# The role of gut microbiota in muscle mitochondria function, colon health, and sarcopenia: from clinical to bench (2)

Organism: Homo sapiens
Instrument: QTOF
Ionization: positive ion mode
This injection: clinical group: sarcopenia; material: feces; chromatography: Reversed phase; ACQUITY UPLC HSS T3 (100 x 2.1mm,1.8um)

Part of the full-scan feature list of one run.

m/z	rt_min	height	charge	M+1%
227.083	2.86	3.3e2	-	-
185.029	2.86	3.0e2	-	-
360.213	2.86	7.3e2	-	-
383.180	2.86	6.7e2	-	-
199.089	2.86	5.4e2	-	-
201.104	2.86	3.9e2	-	-
171.101	2.86	3.6e2	-	-
538.243	2.86	3.1e2	-	-
261.160	2.86	3.0e2	-	-
358.165	2.87	1.7e3	1	23
221.165	2.87	1.3e3	-	-
218.139	2.87	8.5e2	-	-
285.125	2.87	6.6e2	-	-
240.121	2.87	5.8e2	-	-
356.151	2.87	4.8e2	-	-
93.070	2.87	2.7e2	-	-
137.060	2.88	6.7e2	-	-
245.133	2.88	6.1e2	-	-
255.121	2.88	5.4e2	-	-
367.157	2.88	4.0e2	-	-
279.090	2.88	3.1e2	-	-
279.134	2.89	1.2e3	-	-
200.128	2.89	5.3e2	-	-
308.196	2.89	4.9e2	-	-
287.146	2.89	3.9e2	-	-
143.020	2.89	2.4e2	-	-
479.209	2.90	6.2e2	-	-
99.044	2.91	8.8e2	-	-
315.134	2.91	8.1e2	-	-
467.195	2.91	6.3e2	-	-
193.084	2.91	5.3e2	-	-
470.188	2.91	4.9e2	-	-
323.159	2.91	3.4e2	-	-
145.007	2.91	3.0e2	-	-
263.139	2.91	1.1e3	-	-
109.065	2.91	4.9e2	-	-
208.134	2.91	4.7e2	-	-
235.095	2.91	3.4e2	-	-
355.175	2.91	2.7e2	-	-
231.206	2.92	1.6e3	-	-
308.095	2.92	1.4e3	1	22
201.070	2.92	1.3e3	-	-
213.112	2.92	7.4e2	-	-
354.173	2.92	6.1e2	-	-
160.076	2.92	3.1e2	-	-
217.097	2.93	1.5e3	-	-
191.155	2.93	1.2e3	-	-
435.183	2.93	1.1e3	-	-
299.232	2.93	7.5e2	-	-
284.233	2.93	7.0e2	-	-
197.117	2.93	6.4e2	-	-
84.045	2.93	6.3e2	-	-
383.171	2.94	1.3e3	-	-
225.111	2.94	8.2e2	-	-
287.148	2.94	6.1e2	-	-
641.260	2.94	6.0e2	-	-
144.102	2.94	3.9e2	-	-
69.994	2.94	3.6e2	-	-
85.065	2.94	3.0e2	-	-
352.175	2.95	6.8e2	-	-
162.055	2.95	6.2e2	-	-
357.132	2.95	5.0e2	-	-
289.163	2.95	4.2e2	-	-
597.235	2.96	8.7e2	-	-
195.101	2.96	7.7e2	-	-
166.086	2.96	7.3e2	-	-
231.170	2.96	4.5e2	-	-
243.120	2.96	4.5e2	-	-
208.060	2.96	4.1e2	-	-
184.097	2.96	4.0e2	-	-
206.081	2.96	3.7e2	-	-
319.201	2.96	3.4e2	-	-
306.205	2.96	3.3e2	-	-
155.107	2.96	4.3e2	-	-
213.195	2.96	3.9e2	-	-
263.175	2.96	3.7e2	-	-
376.148	2.96	3.2e2	-	-
191.031	2.97	1.2e3	-	-
141.055	2.97	7.8e2	-	-
158.979	2.97	6.1e2	-	-
130.097	2.97	4.9e2	-	-
235.095	2.97	4.2e2	-	-
363.227	2.97	4.1e2	-	-
323.195	2.97	3.7e2	-	-
148.076	2.98	8.5e2	-	-
225.074	2.98	6.3e2	-	-
139.075	2.98	6.3e2	-	-
183.102	2.98	5.6e2	-	-
93.070	2.98	4.0e2	-	-
111.080	2.98	3.5e2	-	-
137.060	2.98	2.7e2	-	-
336.228	2.99	7.4e2	-	-
313.162	2.99	3.5e2	-	-
245.186	3.00	1.3e3	-	-
359.229	3.00	6.0e2	-	-
322.176	3.00	4.2e2	-	-
167.070	3.00	4.0e2	-	-
295.162	3.00	3.5e2	-	-
325.187	3.00	3.3e2	-	-
348.143	3.00	3.1e2	-	-
72.081	3.00	3.0e2	-	-
297.189	3.00	2.7e2	-	-
454.217	3.01	1.2e3	-	-
207.106	3.01	9.8e2	-	-
126.091	3.01	7.6e2	-	-
79.055	3.01	4.7e2	-	-
83.085	3.01	3.9e2	-	-
304.166	3.01	3.5e2	-	-
325.124	3.01	2.5e2	-	-
273.180	3.01	1.3e3	-	-
191.117	3.01	1.2e3	-	-
271.144	3.01	8.8e2	-	-
627.246	3.01	7.1e2	-	-
241.105	3.01	4.4e2	-	-
237.111	3.01	3.8e2	-	-
312.157	3.01	3.7e2	-	-
394.149	3.01	3.6e2	-	-
441.216	3.01	3.2e2	-	-
264.159	3.02	7.5e2	-	-
113.096	3.03	9.9e2	-	-
229.061	3.03	6.3e2	-	-
283.066	3.03	5.4e2	-	-
223.044	3.04	1.4e3	-	-
324.191	3.04	8.8e2	-	-
223.095	3.04	8.8e2	-	-
207.078	3.04	6.3e2	-	-
264.070	3.04	6.1e2	-	-
95.085	3.04	6.1e2	-	-
113.986	3.04	5.9e2	-	-
227.089	3.04	5.6e2	-	-
328.153	3.04	5.6e2	-	-
493.224	3.04	4.4e2	-	-
83.050	3.04	4.1e2	-	-
327.140	3.04	3.9e2	-	-
77.040	3.04	3.0e2	-	-
435.181	3.05	1.1e3	-	-
227.127	3.05	8.8e2	-	-
217.155	3.05	4.4e2	-	-
160.134	3.05	4.2e2	-	-
402.233	3.06	1.7e3	-	-
374.163	3.06	1.4e3	1	21
407.188	3.06	1.2e3	-	-
247.144	3.06	1.1e3	-	-
209.117	3.06	9.2e2	-	-
416.213	3.06	7.5e2	-	-
421.169	3.06	6.9e2	-	-
288.207	3.06	5.8e2	-	-
339.166	3.06	1.7e3	1	23
267.120	3.06	1.7e3	1	17
205.045	3.06	6.9e2	-	-
239.090	3.06	6.3e2	-	-
283.114	3.06	5.8e2	-	-
248.142	3.06	5.8e2	-	-
125.060	3.06	5.8e2	-	-
274.013	3.06	4.5e2	-	-
273.218	3.06	4.1e2	-	-
321.180	3.06	3.4e2	-	-
214.086	3.07	1.6e3	-	-
240.055	3.07	5.3e2	-	-
156.080	3.07	3.3e2	-	-
155.107	3.07	2.7e2	-	-
259.083	3.08	1.2e3	-	-
194.154	3.08	1.0e3	-	-
428.265	3.08	1.0e3	-	-
275.139	3.08	1.0e3	-	-
127.006	3.08	9.6e2	-	-
168.081	3.08	9.1e2	-	-
169.080	3.08	7.0e2	-	-
144.081	3.08	5.8e2	-	-
143.073	3.08	5.8e2	-	-
281.065	3.08	5.4e2	-	-
201.993	3.08	3.0e2	-	-
272.048	3.09	6.6e2	-	-
296.185	3.09	5.1e2	-	-
177.102	3.09	4.6e2	-	-
291.170	3.09	3.7e2	-	-
168.033	3.09	3.4e2	-	-
321.217	3.09	3.3e2	-	-
196.099	3.09	2.2e2	-	-
363.227	3.10	5.7e2	-	-
312.154	3.10	3.1e2	-	-
281.101	3.10	3.1e2	-	-
130.065	3.11	1.6e3	-	-
279.169	3.11	9.4e2	-	-
273.124	3.11	6.0e2	-	-
656.271	3.11	5.2e2	-	-
260.185	3.11	5.2e2	-	-
556.253	3.11	4.7e2	-	-
120.080	3.11	3.2e2	-	-
317.152	3.11	3.2e2	-	-
297.129	3.11	2.8e2	-	-
386.159	3.11	7.4e2	-	-
230.128	3.11	4.9e2	-	-
239.137	3.11	4.6e2	-	-
177.948	3.11	4.0e2	-	-
159.993	3.11	3.9e2	-	-
408.165	3.11	3.6e2	-	-
85.065	3.11	3.0e2	-	-
325.125	3.11	2.7e2	-	-
613.265	3.12	5.9e2	-	-
488.270	3.12	4.7e2	-	-
68.994	3.12	3.9e2	-	-
285.125	3.12	3.6e2	-	-
309.131	3.13	6.9e2	-	-
310.201	3.13	4.9e2	-	-
373.235	3.13	4.8e2	-	-
327.167	3.13	4.7e2	-	-
83.050	3.13	4.0e2	-	-
131.930	3.13	3.6e2	-	-
53.020	3.13	3.3e2	-	-
100.076	3.14	1.3e3	-	-
207.101	3.14	9.4e2	-	-
381.190	3.14	8.4e2	-	-
95.049	3.14	7.4e2	-	-
210.111	3.14	6.4e2	-	-
188.127	3.14	5.0e2	-	-
416.226	3.14	4.7e2	-	-
295.154	3.14	2.7e2	-	-
198.059	3.15	1.3e3	-	-
491.195	3.15	7.3e2	-	-
421.181	3.15	7.1e2	-	-
308.132	3.15	4.6e2	-	-
137.060	3.15	3.8e2	-	-
149.096	3.15	3.7e2	-	-
330.238	3.15	3.5e2	-	-
399.199	3.15	2.5e2	-	-
215.126	3.16	5.6e2	-	-
160.076	3.16	4.6e2	-	-
125.025	3.16	3.2e2	-	-
377.145	3.16	1.4e3	-	-
184.095	3.16	7.5e2	-	-
165.090	3.16	6.0e2	-	-
243.080	3.16	4.9e2	-	-
399.126	3.16	4.5e2	-	-
493.224	3.16	3.5e2	-	-
111.080	3.16	2.4e2	-	-
215.082	3.16	2.4e2	-	-
354.145	3.17	1.2e3	1	39
510.211	3.17	9.8e2	-	-
211.133	3.17	6.9e2	-	-
169.122	3.17	5.2e2	-	-
336.158	3.17	5.0e2	-	-
452.231	3.17	3.3e2	-	-
327.142	3.17	3.2e2	-	-
306.133	3.18	1.2e3	-	-
436.159	3.18	1.1e3	-	-
655.277	3.18	6.7e2	-	-
345.237	3.18	6.3e2	-	-
472.274	3.18	3.9e2	-	-
309.181	3.18	2.9e2	-	-
538.243	3.19	1.2e3	-	-
324.191	3.19	1.2e3	-	-
540.208	3.19	6.6e2	-	-
374.158	3.19	5.2e2	-	-
107.049	3.19	3.5e2	-	-
477.228	3.19	3.2e2	-	-
324.116	3.19	2.9e2	-	-
251.138	3.20	1.3e3	-	-
289.097	3.20	9.4e2	-	-
259.083	3.20	8.6e2	-	-
352.175	3.20	7.9e2	-	-
518.227	3.20	6.2e2	-	-
253.143	3.20	5.0e2	-	-
634.325	3.20	4.2e2	-	-
272.233	3.20	3.9e2	-	-
402.165	3.21	7.8e2	-	-
282.169	3.21	6.4e2	-	-
262.118	3.21	5.7e2	-	-
275.140	3.21	5.0e2	-	-
301.118	3.21	4.6e2	-	-
445.116	3.21	3.3e2	-	-
307.116	3.21	3.1e2	-	-
191.108	3.21	3.1e2	-	-
257.118	3.21	1.0e3	-	-
243.114	3.21	6.7e2	-	-
348.264	3.21	5.1e2	-	-
589.231	3.21	2.6e2	-	-
323.112	3.22	1.6e3	-	-
241.097	3.22	1.3e3	-	-
340.259	3.22	1.1e3	-	-
160.134	3.22	9.4e2	-	-
169.078	3.22	7.3e2	-	-
362.242	3.22	7.0e2	-	-
248.164	3.22	5.5e2	-	-
130.097	3.22	3.5e2	-	-
76.076	3.22	3.4e2	-	-
321.217	3.22	3.4e2	-	-
230.118	3.22	3.4e2	-	-
349.138	3.22	3.1e2	-	-
446.258	3.23	1.2e3	-	-
444.244	3.23	1.0e3	-	-
451.214	3.23	9.7e2	-	-
449.198	3.23	7.1e2	-	-
360.180	3.23	5.4e2	-	-
347.167	3.23	4.1e2	-	-
316.223	3.23	2.9e2	-	-
69.994	3.23	2.9e2	-	-
611.251	3.24	1.3e3	-	-
415.253	3.24	1.0e3	-	-
364.139	3.24	4.2e2	-	-
180.100	3.24	4.1e2	-	-
266.112	3.24	3.0e2	-	-
215.175	3.25	6.3e2	-	-
584.248	3.25	6.1e2	-	-
249.111	3.25	5.3e2	-	-
188.070	3.25	5.1e2	-	-
295.074	3.25	3.5e2	-	-
477.295	3.26	9.0e2	-	-
263.139	3.26	7.6e2	-	-
295.153	3.26	3.8e2	-	-
313.163	3.26	3.6e2	-	-
81.033	3.26	3.5e2	-	-
279.123	3.26	3.1e2	-	-
237.110	3.26	2.9e2	-	-
91.015	3.26	2.8e2	-	-
488.268	3.26	2.5e2	-	-
274.145	3.26	1.1e3	-	-
269.135	3.26	8.1e2	-	-
308.185	3.26	7.5e2	-	-
554.236	3.26	5.6e2	-	-
405.181	3.26	4.4e2	-	-
493.223	3.26	4.2e2	-	-
288.217	3.26	3.9e2	-	-
285.130	3.26	3.7e2	-	-
239.127	3.26	3.6e2	-	-
343.077	3.26	3.3e2	-	-
167.106	3.27	1.1e3	-	-
225.111	3.27	1.1e3	-	-
411.113	3.27	8.0e2	-	-
333.217	3.27	4.3e2	-	-
239.089	3.27	3.7e2	-	-
523.311	3.27	3.4e2	-	-
281.136	3.27	3.0e2	-	-
275.141	3.28	4.1e2	-	-
100.077	3.28	3.8e2	-	-
305.112	3.29	1.7e3	-	-
282.191	3.29	8.4e2	-	-
502.285	3.29	8.3e2	-	-
393.120	3.29	7.4e2	-	-
507.239	3.29	6.2e2	-	-
287.146	3.29	4.1e2	-	-
303.121	3.29	3.0e2	-	-
256.964	3.30	1.1e3	-	-
74.932	3.31	2.5e2	-	-
159.992	3.31	3.7e2	-	-
53.019	3.31	3.5e2	-	-
261.159	3.32	7.4e2	-	-
516.300	3.33	4.7e2	-	-
225.073	3.34	3.6e2	-	-
247.180	3.34	3.4e2	-	-
273.136	3.34	3.3e2	-	-
611.251	3.35	4.9e2	-	-
210.110	3.36	1.5e3	-	-
360.180	3.36	8.4e2	-	-
224.092	3.36	7.4e2	-	-
342.168	3.36	3.7e2	-	-
138.092	3.36	1.5e3	-	-
279.170	3.36	7.2e2	-	-
164.071	3.36	6.7e2	-	-
246.074	3.36	6.6e2	-	-
110.097	3.36	6.3e2	-	-
254.070	3.36	3.6e2	-	-
346.212	3.37	1.7e3	1	22
319.154	3.37	5.6e2	-	-
146.060	3.38	8.2e2	-	-
347.123	3.38	8.1e2	-	-
490.285	3.38	7.7e2	-	-
495.240	3.38	7.0e2	-	-
405.166	3.38	3.8e2	-	-
303.178	3.38	3.5e2	-	-
497.235	3.39	1.4e3	-	-
459.278	3.39	5.3e2	-	-
180.101	3.39	5.2e2	-	-
381.145	3.39	5.0e2	-	-
502.285	3.40	6.9e2	-	-
507.240	3.40	4.3e2	-	-
194.154	3.40	4.1e2	-	-
473.230	3.41	6.4e2	-	-
391.193	3.41	5.1e2	-	-
648.343	3.41	4.6e2	-	-
223.095	3.41	6.3e2	-	-
281.093	3.41	5.5e2	-	-
206.154	3.41	4.9e2	-	-
374.228	3.41	3.9e2	-	-
115.075	3.41	3.8e2	-	-
213.043	3.41	3.3e2	-	-
68.994	3.41	2.9e2	-	-
353.206	3.42	5.3e2	-	-
302.113	3.43	1.7e3	1	17
655.276	3.43	5.0e2	-	-
251.175	3.43	4.2e2	-	-
394.140	3.44	1.3e3	-	-
356.150	3.44	2.8e2	-	-
338.207	3.45	1.3e3	1	22
306.181	3.45	6.8e2	-	-
333.133	3.45	6.2e2	-	-
205.170	3.45	3.3e2	-	-
255.121	3.45	2.9e2	-	-
184.096	3.45	8.7e2	-	-
162.054	3.45	8.2e2	-	-
